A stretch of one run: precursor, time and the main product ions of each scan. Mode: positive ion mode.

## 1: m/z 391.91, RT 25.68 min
#Peak m/z;I
278.59;100
148.89;91
166.68;36
260.36;36
112.38;5
180.63;5
162.89;4
149.95;4
259.01;4
261.43;4
279.67;3
277.30;3
167.54;2

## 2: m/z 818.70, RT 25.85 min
#Peak m/z;I
753.42;100
809.67;100
635.25;95
712.01;88
492.99;75
689.97;55
776.23;55
715.62;46
655.95;44
750.37;35
523.38;33
780.27;32
684.98;31
654.28;31
815.51;29
801.43;29
733.15;27
771.46;25
808.82;22
818.81;21
622.61;18
723.26;16

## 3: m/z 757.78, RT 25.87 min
#Peak m/z;I
298.45;100
312.59;56
354.69;43
502.71;38
428.53;31
580.49;25
620.03;25
671.83;22
734.64;20
644.77;17
747.70;15
738.54;14
740.12;14
282.53;12
669.74;11
373.50;11
711.76;11
316.66;11
564.80;10
342.21;9
741.79;9
522.81;9

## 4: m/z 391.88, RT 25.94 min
#Peak m/z;I
278.65;100
148.86;98
166.66;51
260.56;25
259.96;19
180.60;6
163.02;5
279.68;4
112.52;3

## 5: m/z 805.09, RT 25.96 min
#Peak m/z;I
413.01;100
413.98;57
805.29;16
369.97;8
612.81;8
656.50;5
624.98;4
595.16;4
775.52;3
609.19;2

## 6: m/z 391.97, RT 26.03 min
#Peak m/z;I
278.65;100
148.89;90
166.63;44
260.28;33
279.67;6
180.60;6
112.56;5
162.89;5
277.67;3

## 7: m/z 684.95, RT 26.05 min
#Peak m/z;I
428.74;100
685.14;90
429.76;25
358.48;21
573.06;21
354.74;11
372.54;9
386.34;6
604.62;5
359.36;5
460.25;4
603.90;4
284.66;3
461.35;3
444.75;2
445.95;2
298.52;2
334.61;2
351.42;2
537.00;2
601.66;2

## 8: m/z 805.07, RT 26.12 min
#Peak m/z;I
413.02;100
413.98;80
805.25;11
609.17;5
714.65;5
779.06;4
506.41;3
771.94;3
655.80;2

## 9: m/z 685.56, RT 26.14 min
#Peak m/z;I
429.76;100
428.78;69
358.47;36
359.52;20
572.85;13
355.74;13
604.56;9
372.71;7
461.08;7
284.73;6
565.31;6
354.67;6
574.18;5
601.91;4
299.69;4
573.46;4
352.22;3
541.43;3
459.68;3
389.48;3
603.36;3
666.56;2

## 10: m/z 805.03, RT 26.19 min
#Peak m/z;I
414.02;100
413.08;96
805.18;9
355.56;5
745.14;3
693.01;3
706.94;3
260.24;2
676.49;2

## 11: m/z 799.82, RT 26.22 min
#Peak m/z;I
800.11;100
685.38;57
683.50;27
553.68;22
673.09;21
543.67;18
497.70;18
686.02;17
680.02;16
763.16;16
754.31;15
701.81;14
793.68;14
767.24;13
686.84;12
591.07;10
784.41;10
409.51;9
790.69;7
764.68;7
751.90;6
704.52;6

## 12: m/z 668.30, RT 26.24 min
#Peak m/z;I
490.83;100
304.59;67
668.58;52
382.31;37
629.86;36
423.62;34
466.88;22
653.31;19
554.82;12
639.08;11
397.10;10
637.72;10
536.38;9
350.25;7
655.25;7

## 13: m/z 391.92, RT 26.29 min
#Peak m/z;I
278.63;100
148.89;91
166.62;43
260.42;34
180.65;5
259.59;4
112.38;4
162.81;3
279.67;2

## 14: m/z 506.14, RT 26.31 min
#Peak m/z;I
488.15;100
425.99;77
506.41;43
443.30;23
489.20;16
477.65;15
313.42;13
382.05;13
419.99;12
458.93;12
442.36;12
409.93;11
425.25;10
420.93;10
456.89;9
447.25;8
375.93;7
496.66;7
297.75;6
429.45;4
312.38;4

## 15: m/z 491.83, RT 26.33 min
#Peak m/z;I
378.72;100
411.46;31
410.21;28
396.91;20
492.06;20
266.55;18
332.55;12
417.50;11
305.51;11
379.71;11
464.15;9
334.55;9
432.40;9
348.50;8
284.31;7
351.96;7
475.24;7
408.07;7
298.54;6
365.98;6
369.39;6
442.59;5

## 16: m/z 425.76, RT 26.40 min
#Peak m/z;I
425.89;100
302.46;95
398.51;80
409.37;67
364.49;63
407.52;62
314.31;49
321.17;21
312.46;15

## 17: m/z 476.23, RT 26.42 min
#Peak m/z;I
475.93;100
395.50;61
380.84;57
352.32;47
335.50;39
334.54;35
394.58;34
363.78;33
366.49;31
379.95;30
362.68;27
393.70;26
365.84;24
353.36;24
384.85;22
367.45;17
415.66;13
350.21;12
364.73;12
426.72;12
381.81;11
349.52;9

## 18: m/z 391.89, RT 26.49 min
#Peak m/z;I
148.86;100
278.63;95
166.65;55
260.32;42
279.65;6
259.22;5
112.41;5
162.89;3
277.18;2
180.70;2
261.50;2

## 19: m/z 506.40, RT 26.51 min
#Peak m/z;I
488.06;100
506.00;80
456.23;25
399.64;24
326.05;20
476.44;17
496.63;14
432.82;13
500.93;13
344.67;12
459.57;11
280.96;10
367.84;10
489.09;10
477.93;9
408.96;8
464.54;8
483.76;8
460.56;7
347.93;7
412.12;6
220.25;6

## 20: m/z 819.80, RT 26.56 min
#Peak m/z;I
797.65;100
624.04;83
802.14;80
775.24;75
820.04;70
788.29;60
756.23;48
503.49;38
428.80;34
773.87;32
810.36;27
564.29;25
761.22;24
738.01;23
412.53;23
516.00;19
523.71;19
799.06;18
789.42;16
792.88;16
525.81;13
752.57;13

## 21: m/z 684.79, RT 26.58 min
#Peak m/z;I
428.73;100
685.09;29
358.40;21
354.81;15
429.77;13
284.63;7
460.39;7
372.60;6
359.47;4
444.68;4
428.10;4
370.64;4
298.43;3
603.96;3
386.24;3
573.13;3
355.68;2
666.71;2
660.82;2
334.70;2
562.70;2

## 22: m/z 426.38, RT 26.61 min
#Peak m/z;I
380.72;100
397.90;80
311.69;65
331.99;63
300.63;58
320.56;52
330.38;41
361.02;40
396.66;37
149.23;28
407.80;28
409.36;21
324.69;20
398.69;14

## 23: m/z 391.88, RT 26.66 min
#Peak m/z;I
278.64;100
148.88;78
166.65;44
260.44;37
259.76;8
112.47;6
180.55;5
258.80;3
261.74;3

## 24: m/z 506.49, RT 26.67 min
#Peak m/z;I
489.20;100
487.83;81
427.92;78
364.86;57
435.37;36
492.04;35
257.51;35
394.11;31
277.11;30
497.45;30
412.39;29
458.10;28
344.36;21
184.15;20
228.94;20
499.25;17
394.76;16
409.73;13
366.34;13
463.18;12
468.01;12
300.31;12

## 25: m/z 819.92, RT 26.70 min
#Peak m/z;I
820.23;100
779.99;53
773.10;35
643.23;31
428.87;31
547.86;27
639.16;21
726.29;20
818.16;19
516.37;18
551.32;16
385.23;16
601.82;15
769.75;14
706.41;14
739.13;10
561.84;9
569.51;9
401.96;9
659.17;9
413.98;8
782.50;7

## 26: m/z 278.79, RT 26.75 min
#Peak m/z;I
166.63;100
148.81;91
204.48;78
278.84;48
270.01;33
180.78;17
164.71;15
259.77;9
151.51;8
222.85;7
240.72;6
232.80;6
112.30;6
260.40;6
192.99;2

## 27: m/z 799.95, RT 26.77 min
#Peak m/z;I
799.98;100
798.30;31
522.01;14
510.12;13
697.81;12
744.19;8
719.48;7
573.34;6
769.75;6
686.34;5

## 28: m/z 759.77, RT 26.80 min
#Peak m/z;I
503.68;100
298.38;67
428.66;36
502.52;31
429.61;29
358.35;27
299.23;21
281.69;21
372.42;15
760.13;15
678.32;14
354.77;14
631.40;11
430.40;10
280.66;10
266.74;9
312.40;9
722.24;9
359.08;8
633.24;6
310.89;6
460.43;6

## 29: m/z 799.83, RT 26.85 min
#Peak m/z;I
799.50;100
665.77;17
771.37;13
554.53;9
516.36;8
671.41;8
367.42;8
654.47;7
543.15;6
756.10;6
332.79;5
603.63;5
686.27;3
755.29;2

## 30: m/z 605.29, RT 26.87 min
#Peak m/z;I
549.02;100
493.00;33
594.95;21
425.53;16
604.96;15
369.65;8
418.23;5
409.95;5
549.84;4
482.71;4
595.82;3
478.23;2
278.48;2
386.98;2
426.25;2

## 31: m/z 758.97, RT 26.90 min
#Peak m/z;I
502.72;100
298.31;90
428.65;56
280.83;45
312.03;31
576.35;26
282.38;21
728.50;18
358.39;14
296.97;13
518.59;13
759.30;13
740.63;12
641.01;12
366.60;11
573.37;9
758.62;9
608.76;9
676.72;7
742.35;7
570.77;7
446.80;6

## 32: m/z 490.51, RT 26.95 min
#Peak m/z;I
378.63;100
266.68;60
410.27;27
426.18;17
408.45;10
296.48;10
280.40;10
457.94;9
247.31;8
294.67;7
377.83;7
284.11;6
475.74;6
265.54;5
356.14;5
376.95;5
297.73;5
349.50;5
426.82;5
433.39;5
358.85;4
368.03;4

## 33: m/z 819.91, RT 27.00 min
#Peak m/z;I
413.08;100
819.76;74
560.42;46
772.38;42
816.46;40
378.23;38
744.28;29
802.13;29
459.74;27
774.53;25
277.12;25
624.99;24
633.29;24
606.25;20
744.92;19
720.29;19
666.81;18
773.35;17
623.75;17
639.64;17
603.27;14
428.82;11

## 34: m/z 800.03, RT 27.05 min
#Peak m/z;I
799.74;100
407.37;49
768.71;38
719.13;24
724.79;21
604.08;20
460.55;19
524.19;19
701.52;18
642.74;12
685.00;10
414.09;7

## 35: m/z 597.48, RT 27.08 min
#Peak m/z;I
541.20;100
417.56;52
361.60;51
485.13;44
354.62;36
466.76;25
578.93;22
305.71;20
498.49;18
298.56;16
580.01;15
410.59;14
249.62;13
497.43;13
418.26;11
193.85;10
242.38;10
467.75;9
597.10;9
243.00;8
362.22;8
483.83;7

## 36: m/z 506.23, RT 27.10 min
#Peak m/z;I
488.08;100
343.98;38
505.99;36
395.41;34
426.13;33
198.87;27
300.01;23
463.95;21
409.43;21
496.36;19
447.97;16
410.57;16
269.29;14
390.23;13
489.10;12
498.34;11
444.76;10
450.21;9
361.50;9
364.42;8
393.68;8
476.01;8

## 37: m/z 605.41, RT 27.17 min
#Peak m/z;I
549.16;100
493.13;59
594.94;23
425.70;22
605.07;16
549.79;9
369.50;6
410.04;5
437.27;5
595.98;4
418.49;4
362.29;3
370.30;3
514.36;3
306.24;3
482.87;2

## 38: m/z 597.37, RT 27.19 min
#Peak m/z;I
541.05;100
361.55;75
417.61;74
578.94;71
485.15;61
305.57;59
466.77;56
354.68;51
541.66;42
498.50;29
497.66;23
386.29;21
579.91;20
410.52;19
298.51;18
249.44;18
372.47;16
480.57;16
242.63;15
418.33;14
362.20;13
499.29;13

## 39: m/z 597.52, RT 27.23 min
#Peak m/z;I
541.30;100
417.78;57
361.70;57
305.61;41
578.96;32
485.15;30
354.60;29
498.51;18
298.34;17
466.55;16
410.13;10
249.53;10
579.91;10
597.19;10
193.56;8
242.27;8
386.39;8
391.02;8
306.26;8
480.48;6
401.69;6
484.30;5

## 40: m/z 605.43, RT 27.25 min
#Peak m/z;I
549.20;100
493.00;38
425.69;19
594.95;18
605.12;12
369.69;7
410.10;6
493.68;5
418.43;4
595.94;4
313.70;4
482.83;3
362.50;3
426.32;3
436.89;3

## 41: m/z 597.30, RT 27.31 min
#Peak m/z;I
540.97;100
417.71;84
541.57;69
361.61;66
579.02;62
485.05;52
498.32;51
354.66;49
305.64;47
466.61;40
298.60;29
353.98;23
580.09;22
410.00;21
249.67;18
371.95;13
362.30;11
278.67;11
467.79;10
480.72;10
595.33;9
483.24;8

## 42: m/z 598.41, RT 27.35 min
#Peak m/z;I
541.51;100
485.27;32
417.84;29
542.16;28
362.40;18
305.82;15
361.61;14
354.59;13
298.86;13
579.87;9
410.97;9
466.89;9
418.69;7
578.88;7
250.36;7
242.83;6
596.76;6
580.87;5
598.33;5
306.62;5
483.73;5
355.56;5

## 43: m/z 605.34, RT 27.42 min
#Peak m/z;I
549.18;100
493.14;62
594.94;28
425.63;18
369.64;9
605.08;8
410.12;6
306.66;4
418.46;4
595.94;3
436.88;3
313.71;2
482.83;2

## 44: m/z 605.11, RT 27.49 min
#Peak m/z;I
549.12;100
493.02;78
594.97;35
425.63;28
369.59;10
313.44;9
605.13;6
424.95;5
410.07;5
437.14;5
482.63;5
362.40;4
385.00;4
278.66;3
306.58;3
380.88;3
417.83;3
408.90;3
414.32;3
250.26;2

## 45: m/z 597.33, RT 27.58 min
#Peak m/z;I
541.25;100
361.57;60
354.57;57
417.36;45
485.26;44
578.98;37
498.39;32
466.71;32
305.61;31
249.56;31
418.18;26
298.37;22
362.18;22
386.22;20
579.85;20
372.07;18
242.55;14
595.21;13
193.59;13
480.51;12
409.99;10
353.80;9

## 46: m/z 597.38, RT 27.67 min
#Peak m/z;I
541.32;100
361.75;56
417.77;55
305.66;47
578.90;36
498.45;29
354.59;29
466.88;27
484.81;17
242.60;17
386.41;16
485.44;16
410.59;15
579.97;15
298.69;13
249.67;12
480.48;11
186.78;11
483.96;10
297.99;10
448.39;9
278.73;8

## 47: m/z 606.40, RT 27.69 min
#Peak m/z;I
549.73;100
493.45;33
426.00;11
549.09;11
494.08;7
410.61;6
596.04;6
594.99;5
606.27;5
418.46;4
370.16;4
437.56;3
362.74;2

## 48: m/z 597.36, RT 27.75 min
#Peak m/z;I
541.15;100
361.49;58
578.99;37
485.11;32
417.47;32
354.71;31
305.75;29
249.46;21
466.66;19
298.44;18
579.87;17
497.90;15
498.62;12
418.19;10
354.09;8
278.70;7
242.33;6
467.39;6
595.52;6
410.04;6
186.49;6
499.42;5

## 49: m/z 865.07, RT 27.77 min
#Peak m/z;I
506.33;100
474.96;76
865.16;58
491.91;52
334.62;32
505.40;29
379.88;11
366.39;10
394.05;10
488.75;10
504.45;9
351.47;8
316.87;7
473.93;7
503.46;7
363.53;7
352.33;6
500.53;6
747.43;6
717.33;5
362.92;5
380.68;5

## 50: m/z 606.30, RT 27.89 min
#Peak m/z;I
549.48;100
493.04;18
493.82;17
425.96;12
550.20;10
595.07;6
595.97;4
548.77;3
410.14;2
370.21;2

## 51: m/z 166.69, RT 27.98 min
#Peak m/z;I
148.80;100
119.65;11
162.93;7
120.64;5
149.55;3
162.12;3
148.16;3
160.43;2

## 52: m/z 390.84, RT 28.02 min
#Peak m/z;I
148.88;100
278.63;79
166.63;52
260.40;22
162.87;5
112.62;4
259.58;3
165.96;3
180.61;3
277.90;3

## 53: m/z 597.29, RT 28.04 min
#Peak m/z;I
541.24;100
417.58;49
578.92;46
361.69;45
485.21;38
354.56;34
305.68;34
498.37;29
466.74;21
249.65;17
298.52;14
386.43;13
410.78;12
579.92;12
242.40;11
410.13;11
418.24;9
484.11;8
480.53;6
278.62;6
186.57;5
390.79;5

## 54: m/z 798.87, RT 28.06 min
#Peak m/z;I
641.02;100
657.71;85
684.14;83
476.49;66
798.99;55
301.05;51
685.14;7

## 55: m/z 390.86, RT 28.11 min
#Peak m/z;I
148.88;100
278.59;81
166.63;55
260.42;20
180.73;5
112.51;4
149.50;2

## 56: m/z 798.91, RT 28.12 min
#Peak m/z;I
740.63;100
799.18;83
761.53;26
574.75;25
642.12;21
781.30;21
352.13;17
783.54;15
640.93;13
706.56;12
716.58;10
753.86;9
543.12;9
752.18;2

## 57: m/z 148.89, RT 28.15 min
#Peak m/z;I
148.85;100
116.65;21
133.51;4
116.00;3
134.52;3
92.31;1
130.73;1

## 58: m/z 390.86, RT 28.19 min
#Peak m/z;I
148.88;100
278.69;59
166.68;42
278.08;9
260.00;9
260.65;8
162.87;5
180.45;4
166.05;4
112.63;3

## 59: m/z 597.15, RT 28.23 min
#Peak m/z;I
541.13;100
578.95;59
361.59;48
305.53;46
417.58;40
466.73;32
498.37;25
298.32;23
354.59;23
483.62;14
497.52;13
484.47;12
485.24;12
249.50;12
480.56;11
386.51;10
242.20;10
385.86;9
278.71;9
177.66;9
410.39;8
372.33;7

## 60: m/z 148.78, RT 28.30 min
#Peak m/z;I
148.82;100
116.62;29
134.45;10

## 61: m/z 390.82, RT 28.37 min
#Peak m/z;I
148.87;100
278.62;82
166.70;52
260.33;22
166.06;5
112.52;2

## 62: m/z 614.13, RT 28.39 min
#Peak m/z;I
462.96;100
611.01;50
417.84;41
464.09;35
498.89;35
201.30;31
257.90;31
558.36;29
499.96;29
575.15;28
576.31;22
611.67;21
390.79;19
314.74;19
419.06;18
568.74;17
557.40;16
556.64;15
386.55;15
523.83;10
298.30;8
590.39;8

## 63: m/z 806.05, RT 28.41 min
#Peak m/z;I
413.88;100
415.04;55
412.88;31
787.47;26
626.30;24
776.39;23
773.26;19
643.27;19
805.80;13
578.88;12
436.45;10
301.87;10
528.16;8
751.06;7
759.73;6
764.72;6
488.72;6
731.93;4
611.28;3
540.38;3

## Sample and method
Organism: Pseudomonas aeruginosa
MS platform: LCQ Advantage
Study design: Pseudomonas aeruginosa PA14 was grown with or without the bile acid taurolithocholic acid (TLCA) to see how it alters specialized metabolism. Extracts were separated into fractions A-G and analysed by tandem MS, with media-only and media plus TLCA controls.
Treatment: taurolithocholic acid (TLCA)
Strain: PA14
Project: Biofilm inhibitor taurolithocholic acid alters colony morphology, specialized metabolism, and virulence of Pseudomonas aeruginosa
